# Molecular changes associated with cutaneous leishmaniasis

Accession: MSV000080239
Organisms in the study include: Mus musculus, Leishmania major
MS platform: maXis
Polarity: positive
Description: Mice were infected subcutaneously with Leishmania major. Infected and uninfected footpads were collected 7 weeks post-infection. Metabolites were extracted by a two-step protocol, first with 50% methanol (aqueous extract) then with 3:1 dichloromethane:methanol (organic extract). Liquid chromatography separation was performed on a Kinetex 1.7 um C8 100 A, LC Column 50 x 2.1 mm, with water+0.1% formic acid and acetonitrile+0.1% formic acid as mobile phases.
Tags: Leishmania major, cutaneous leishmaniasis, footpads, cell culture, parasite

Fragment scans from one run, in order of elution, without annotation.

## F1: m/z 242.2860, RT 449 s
strong (>30%): 242.286
medium (5-30%): 82.056 85.071 85.106 107.054 121.972 129.052 145.046 148.991 151.029 193.005 196.857 199.959 203.059 229.134

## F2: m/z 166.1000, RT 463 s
strong (>30%): 124.090
medium (5-30%): 83.061 101.941 106.054 106.066 106.908 107.053 107.065 108.061 121.091 122.090 125.085 126.096 166.101
weak (<5%): 84.049 96.075 150.095

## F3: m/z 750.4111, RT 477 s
strong (>30%): 709.382 710.384 711.378
medium (5-30%): 147.118 173.138 219.094 271.075 317.041 331.149 333.073 335.069 387.212 409.225 471.151 473.157 487.179 489.173 693.352 694.350 695.345 712.401 713.367

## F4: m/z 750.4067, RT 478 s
strong (>30%): 693.351 709.381 710.391 711.382
medium (5-30%): 147.120 191.143 219.095 269.099 271.081 299.020 319.035 331.146 333.070 471.149 474.154 487.181 489.165 694.350 695.345 696.354 712.379 746.842

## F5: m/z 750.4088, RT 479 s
strong (>30%): 709.381 710.380 711.372
medium (5-30%): 147.116 219.094 269.097 271.082 305.228 317.035 319.034 331.147 333.070 335.066 409.228 471.154 473.151 487.180 489.175 693.348 694.356 695.347 712.383

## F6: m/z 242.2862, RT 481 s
strong (>30%): 242.287
medium (5-30%): 85.072 85.104 97.102 109.076 120.083 121.965 129.048 145.051 146.978 148.979 155.062 162.993 176.990 191.023 214.043 219.023 221.158 226.035 226.128
weak (<5%): 123.962 226.104

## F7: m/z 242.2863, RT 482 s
strong (>30%): 242.287
medium (5-30%): 85.104 121.970 129.050 134.975 148.981 162.827 179.008 213.018 223.200
weak (<5%): 122.974 160.977

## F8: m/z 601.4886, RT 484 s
strong (>30%): 197.014 198.991 213.007 214.989 217.002 229.004 231.017 233.000 247.013
medium (5-30%): 119.088 180.982 182.999 198.015 201.009 215.020 230.003 232.027 233.995 234.994 248.018 248.997 601.482

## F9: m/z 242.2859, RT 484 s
strong (>30%): 148.980 242.288
medium (5-30%): 113.018 121.968 124.099 128.059 131.044 135.058 142.160 150.904 150.975 151.075 160.837 162.986 187.127 193.013 196.853

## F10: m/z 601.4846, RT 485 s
strong (>30%): 197.012 198.993 213.008 214.988 229.001 231.018 232.997 247.012
medium (5-30%): 95.088 182.997 194.994 196.982 198.014 215.020 216.030 217.007 218.004 232.016 233.996 234.995 248.998 601.483

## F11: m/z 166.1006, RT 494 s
strong (>30%): 124.089
medium (5-30%): 83.062 96.081 123.082 125.095
weak (<5%): 84.963 103.057 108.074 109.077 124.891 125.074 137.109

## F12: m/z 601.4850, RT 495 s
strong (>30%): 197.013 213.009 217.004 232.998 247.014
medium (5-30%): 113.856 180.982 182.999 194.998 198.013 198.994 199.996 201.002 214.012 214.994 229.003 230.005 231.020 233.996 249.006 281.102 283.084

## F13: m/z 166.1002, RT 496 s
strong (>30%): 124.088
medium (5-30%): 83.064 84.047 90.017 106.070 125.065 148.092
weak (<5%): 126.061

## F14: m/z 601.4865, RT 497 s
strong (>30%): 197.014 198.990 213.007 214.989 217.005 229.004 231.021 233.000 247.010 601.486
medium (5-30%): 163.080 179.005 180.983 184.995 198.013 199.991 215.990 217.999 230.006 267.091 435.279 598.628

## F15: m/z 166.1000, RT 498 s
strong (>30%): 124.089
medium (5-30%): 83.064 148.091 148.966 166.102
weak (<5%): 81.056 84.062 107.062 120.084 122.090 125.093 137.107

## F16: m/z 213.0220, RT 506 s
strong (>30%): 148.976 162.996
medium (5-30%): 113.019 114.015 115.017 118.073 121.967 129.048 145.045 146.085 150.975 158.971 164.995 167.122 170.196 172.994 173.090 175.010 179.104 191.028

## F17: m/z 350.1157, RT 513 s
strong (>30%): 121.968 145.969 186.994 229.019 268.064
medium (5-30%): 80.052 97.070 109.079 118.964 132.973 146.963 188.987 227.033 228.009 230.018 233.040 241.001 255.044 263.245 270.063 293.076 309.085

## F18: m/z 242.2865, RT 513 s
strong (>30%): 148.982 242.289
medium (5-30%): 81.071 95.026 95.053 109.076 111.058 113.022 129.048 132.069 132.960 144.064 145.049 150.972 154.073 162.983 164.999 191.009 193.003 218.036 219.864 223.171

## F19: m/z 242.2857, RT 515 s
strong (>30%): 148.976 242.286
medium (5-30%): 83.091 106.078 109.076 110.068 121.970 124.970 129.051 156.062 156.089 177.009 177.958 191.025 193.005 195.092 200.013 213.005 219.864 223.121 224.136 226.144

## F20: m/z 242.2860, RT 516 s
strong (>30%): 148.980 242.286
medium (5-30%): 91.056 109.076 113.019 116.065 121.970 145.042 146.981 147.088 157.045 159.094 163.089 165.090 176.992 190.995 191.026 193.009 195.006 196.852 198.216 224.099

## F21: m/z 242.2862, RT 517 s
strong (>30%): 148.979 242.285
medium (5-30%): 113.019 118.008 121.967 129.050 131.074 150.979 158.074 162.993 171.083 183.102 192.964 193.004 199.020 203.093 221.016 225.144

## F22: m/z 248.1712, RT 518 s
strong (>30%): 124.089
medium (5-30%): 83.063 107.064 121.968 148.089
weak (<5%): 92.052 121.091 123.089 123.967 125.084 125.845 134.100 135.092 136.079 149.089 154.028 164.992 165.117 172.085 204.140 206.145 246.249

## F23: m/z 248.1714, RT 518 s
strong (>30%): 124.090
medium (5-30%): 83.063 125.092 148.089 206.143
weak (<5%): 78.090 81.049 84.062 106.074 106.907 107.051 108.073 149.093 149.118 152.118 164.991 165.114 166.103 176.070 223.864 246.046 248.174

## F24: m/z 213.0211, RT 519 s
strong (>30%): 129.050 145.043 162.996
medium (5-30%): 93.039 94.064 95.019 113.017 120.070 131.033 133.087 148.978 150.981 157.085 163.064 164.993 174.996 179.102 189.883 193.004 195.122 197.107

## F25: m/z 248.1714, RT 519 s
strong (>30%): 124.088
medium (5-30%): 83.062 107.063 125.091 148.086 165.119 189.115
weak (<5%): 123.968 126.164 136.092 188.129 194.112 206.151 207.119 233.053

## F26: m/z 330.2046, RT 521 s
strong (>30%): 124.089 165.117
medium (5-30%): 84.046 95.052 107.064 107.093 117.069 123.085 140.120 148.091 149.086 167.102 174.119 189.121 190.093 207.040 209.127 230.137 248.149 287.153 328.252 328.290

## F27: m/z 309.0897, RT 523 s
strong (>30%): 121.971 123.967 186.995 228.021 229.018 268.063
medium (5-30%): 80.057 97.967 106.081 145.973 146.917 146.961 149.958 162.993 188.992 230.026 231.016 245.049 269.060 271.998 307.286 307.313

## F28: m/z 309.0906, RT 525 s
strong (>30%): 121.970 228.022 268.063
medium (5-30%): 80.052 106.053 123.968 144.985 145.967 146.967 147.965 153.138 159.992 162.993 169.979 186.995 203.032 218.191 229.021 230.020 239.015 269.062 270.060

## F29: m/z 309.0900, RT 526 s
strong (>30%): 121.968 123.967 145.967 146.964 186.993 228.020 229.018 230.022 268.062 270.065
medium (5-30%): 87.049 97.065 106.057 118.955 147.080 147.950 148.088 152.095 188.999 208.193 228.045 245.050

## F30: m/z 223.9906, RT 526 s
strong (>30%): 114.950 125.075 132.961
medium (5-30%): 83.064 84.042 85.952 102.949 103.959 108.049 120.085 120.962 124.946 133.948 135.055 142.971 155.977 159.949 164.987 167.084 177.961 182.965 183.968

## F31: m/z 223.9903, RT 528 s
strong (>30%): 132.963 155.977 177.959
medium (5-30%): 84.047 96.941 103.958 104.951 124.089 124.934 125.072 130.943 133.966 134.969 137.978 142.956 149.969 156.978 182.963 200.977
weak (<5%): 85.949 123.094 144.105

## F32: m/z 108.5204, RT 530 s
strong (>30%): 92.951 97.013 106.017 107.015
medium (5-30%): 74.940 81.071 84.006 86.009 87.005 88.005 93.015 93.059 96.013 98.006 106.052
weak (<5%): 75.000 89.952 98.943 106.107

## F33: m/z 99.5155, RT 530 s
strong (>30%): 97.012
medium (5-30%): 74.940 88.006 88.035 92.951 93.008 93.957 94.946 98.010
weak (<5%): 76.937 84.947 97.081

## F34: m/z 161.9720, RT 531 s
strong (>30%): 116.974
medium (5-30%): 74.942 75.951 94.967 96.948 117.981 118.972 132.963 134.978 135.046 135.993 136.983 137.969 150.962 152.960 155.973
weak (<5%): 93.958 102.957 104.048 121.964 135.973 156.985

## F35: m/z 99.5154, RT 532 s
strong (>30%): 97.013 98.010
medium (5-30%): 74.940 87.007 88.006 89.953 92.953
weak (<5%): 75.000 94.947 95.984 97.100

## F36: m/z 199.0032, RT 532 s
strong (>30%): 116.974
medium (5-30%): 93.959 95.952 118.970 131.996 134.985 148.964 150.964 152.972 157.976 170.981 172.980 175.990
weak (<5%): 103.956 125.951 126.970 132.962 136.956 139.989 154.969 177.959 193.997

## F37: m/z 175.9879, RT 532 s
strong (>30%): 116.974 170.981
medium (5-30%): 75.948 92.909 93.960 94.902 95.063 110.921 111.968 130.921 134.960 135.937 145.009 146.933 148.099 148.960 152.972 153.938 153.969 156.006 159.985 169.955

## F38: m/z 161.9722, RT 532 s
strong (>30%): 116.974
medium (5-30%): 74.940 78.932 78.953 84.964 92.950 93.961 102.950 105.978 109.953 117.984 118.970 120.906 120.973 121.969 130.948 134.965 134.987 142.973 148.965 151.958 158.965

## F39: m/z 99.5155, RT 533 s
strong (>30%): 97.013
medium (5-30%): 86.011 88.005 90.951 92.951 97.128 98.013
weak (<5%): 84.004 88.957 95.008 96.957

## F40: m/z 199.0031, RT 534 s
strong (>30%): 116.975
medium (5-30%): 93.959 118.969 121.971 131.996 148.963 152.972 157.976 170.982 175.987
weak (<5%): 75.947 85.068 114.950 126.971 130.986 132.966 134.960 134.983 136.961 152.948 171.988 172.967

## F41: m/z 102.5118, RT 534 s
strong (>30%): 91.005 100.009
medium (5-30%): 74.941 78.934 79.020 80.933 81.007 84.964 88.026 90.003 92.000 96.943 98.944 99.008
weak (<5%): 97.033

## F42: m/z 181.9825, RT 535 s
strong (>30%): 90.951 98.900 100.897 113.967 131.976 135.957 157.936
medium (5-30%): 96.975 97.971 112.970 115.981 116.910 118.908 121.967 129.981 136.955 139.928 141.922 153.970 159.934 159.972 177.937

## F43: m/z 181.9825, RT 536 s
strong (>30%): 74.956 90.949 97.970 98.900 100.897 108.964 113.966 131.978 139.927 149.987
medium (5-30%): 96.974 112.969 117.947 123.964 126.972 135.960 141.963 144.984 153.967 157.936 158.968 159.971

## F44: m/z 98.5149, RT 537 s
strong (>30%): 87.009 90.950 96.012
medium (5-30%): 84.006 86.005 88.955 91.955 93.012 95.011 97.012
weak (<5%): 76.001 87.073 89.952

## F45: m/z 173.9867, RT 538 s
strong (>30%): 90.906 90.949 108.918 108.961 126.926 132.960
medium (5-30%): 84.939 91.905 92.904 102.951 103.952 110.915 126.974 128.920 128.948 130.992 144.938 149.956 150.971 151.936 167.957 171.048

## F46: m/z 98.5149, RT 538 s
strong (>30%): 87.007 90.950 96.011
medium (5-30%): 75.001 84.006 97.012
weak (<5%): 74.939 78.002 83.916 86.008 88.954 89.941 95.017

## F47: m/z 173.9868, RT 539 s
strong (>30%): 90.906 91.907 92.903 150.972 168.983
medium (5-30%): 84.961 88.974 90.951 97.106 108.918 108.963 110.912 112.919 116.977 120.956 122.024 126.925 128.924 130.988 149.945 151.942 168.951

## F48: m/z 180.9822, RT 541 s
strong (>30%): 90.949 113.965 116.988 129.981 131.977 134.999 153.008
medium (5-30%): 96.975 97.071 97.971 98.899 98.979 108.961 112.945 115.980 116.953 121.969 124.087 130.980 135.956 139.926 155.974

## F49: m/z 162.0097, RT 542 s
strong (>30%): 116.975 119.961 121.969
medium (5-30%): 75.959 78.956 84.963 92.948 94.964 95.061 96.942 97.945 103.896 108.982 117.962 125.007 125.964 139.989 144.988 148.965 155.987 156.907 159.036

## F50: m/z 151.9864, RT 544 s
strong (>30%): 86.021 86.973 91.060 95.012 95.065 102.944 111.972 113.963 116.968 118.950 119.952 121.967 123.967 127.972 128.935 133.019 141.024 144.951 145.976 148.029 148.969

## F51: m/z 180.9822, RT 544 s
strong (>30%): 90.950 98.978 115.981 116.988 131.977 135.000 153.010
medium (5-30%): 84.048 84.963 96.972 98.898 100.975 108.960 111.971 113.027 113.965 121.970 147.990 148.992 154.013 159.970 177.984

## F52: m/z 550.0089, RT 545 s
strong (>30%): 133.974
medium (5-30%): 90.949 108.961 115.964 131.982 139.972 151.983 155.988 169.000 182.974 185.951 201.019 236.965 247.933 265.950 266.927 318.911 319.935 321.927 433.950 525.993 526.997

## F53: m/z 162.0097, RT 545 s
strong (>30%): 116.976 121.968
medium (5-30%): 74.940 76.933 80.943 84.964 86.022 92.005 97.009 102.974 106.054 109.952 117.956 118.943 119.060 120.024 121.011 131.980 132.961 142.969 149.966 154.010

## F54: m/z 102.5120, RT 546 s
strong (>30%): 88.026 97.031
medium (5-30%): 74.979 79.000 79.023 84.086 91.004 97.009
weak (<5%): 85.934 86.023 86.945

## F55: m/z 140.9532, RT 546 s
strong (>30%): 90.950 98.978 108.961 116.986 135.000
medium (5-30%): 84.948 84.964 86.007 90.934 91.950 93.024 103.957 106.981 113.966 115.987 117.940 118.943 120.961 122.043 131.952 135.958 136.952

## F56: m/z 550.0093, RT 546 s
strong (>30%): 90.950 95.013 115.965 133.973 247.934
medium (5-30%): 74.942 92.952 108.964 110.963 117.960 126.972 135.974 149.987 151.983 184.949 245.938 250.915 266.930 268.922 321.939 337.949 433.944

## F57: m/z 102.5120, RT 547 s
strong (>30%): 88.027 97.031
medium (5-30%): 74.979 79.023 80.931 90.958 91.004
weak (<5%): 83.031 86.021 86.909

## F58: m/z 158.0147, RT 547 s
strong (>30%): 90.952 94.944 97.010 110.962 116.974 116.991 133.964 134.999 153.008
medium (5-30%): 74.936 92.949 98.978 102.970 108.959 112.077 126.968 128.975 135.972 136.953 137.976 151.977 152.974

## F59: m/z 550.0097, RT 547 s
strong (>30%): 90.950 115.966 133.975 151.984 245.935 247.933 526.989
medium (5-30%): 74.939 92.950 95.012 95.087 108.962 110.961 128.968 131.977 155.985 175.988 185.954 250.916 264.934 265.947 342.917

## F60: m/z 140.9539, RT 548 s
strong (>30%): 74.958 82.934 85.950 90.953 99.947 108.963 109.042 115.023 116.961 116.988 118.950 118.973 126.971 129.958 131.976 135.000 140.951
medium (5-30%): 106.964 121.970 127.979 130.968 136.953

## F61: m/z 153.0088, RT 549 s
strong (>30%): 81.072 88.956 89.037 90.050 92.905 96.083 98.950 102.948 108.960 110.960 119.954 120.035 125.111 126.056 128.010 146.998 148.981
medium (5-30%): 95.060 96.066 97.010 107.963 130.924

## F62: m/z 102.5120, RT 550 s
strong (>30%): 88.027 97.033
medium (5-30%): 74.978 77.019 79.020 80.933 92.003 92.990 98.909 99.009

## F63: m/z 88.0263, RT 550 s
strong (>30%): 84.005 84.503 86.222
